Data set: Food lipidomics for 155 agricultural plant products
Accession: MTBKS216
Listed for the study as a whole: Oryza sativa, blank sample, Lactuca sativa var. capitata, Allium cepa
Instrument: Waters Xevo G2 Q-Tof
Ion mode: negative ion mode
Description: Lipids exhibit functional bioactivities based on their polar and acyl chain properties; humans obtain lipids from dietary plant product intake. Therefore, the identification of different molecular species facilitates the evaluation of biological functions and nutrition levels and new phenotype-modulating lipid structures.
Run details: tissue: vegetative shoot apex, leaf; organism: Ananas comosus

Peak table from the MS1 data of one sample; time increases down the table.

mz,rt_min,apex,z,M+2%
111.008,3.34,3.4e2,-,-
829.495,3.34,2.6e2,-,-
813.549,3.34,2.2e2,-,-
219.846,3.34,6.5e2,-,-
738.495,3.34,3.2e2,-,-
891.507,3.34,2.3e2,-,-
199.808,3.35,2.9e2,-,-
765.507,3.35,2.7e2,-,-
695.468,3.35,2.5e2,-,-
672.468,3.35,1.9e2,-,-
603.425,3.35,8.7e2,-,-
801.479,3.35,6.5e2,-,-
671.452,3.35,4.6e2,-,-
385.336,3.35,2.4e2,-,-
599.404,3.36,8.5e2,-,-
809.486,3.36,7.4e2,1,-
825.536,3.36,4.8e2,-,-
122.037,3.36,2.0e2,-,-
817.491,3.39,6.0e2,-,-
1200.882,3.39,3.3e2,-,-
636.444,3.40,7.4e2,-,-
639.435,3.40,7.2e2,-,-
1187.851,3.40,6.6e2,-,-
660.444,3.40,6.1e2,-,-
320.715,3.40,5.9e2,-,-
665.451,3.40,3.9e2,-,-
191.019,3.42,7.6e2,-,-
545.385,3.42,4.1e2,-,-
695.456,3.42,2.6e2,-,-
111.007,3.45,3.4e2,-,-
197.812,3.45,7.4e2,-,-
669.444,3.45,4.4e2,-,-
697.485,3.45,2.5e2,-,-
195.810,3.46,5.5e2,-,-
637.457,3.48,2.8e2,-,-
322.720,3.48,2.5e2,-,-
615.408,3.48,2.3e2,-,-
766.495,3.52,7.8e2,-,-
101.935,3.52,4.8e2,-,-
549.427,3.55,5.9e2,-,-
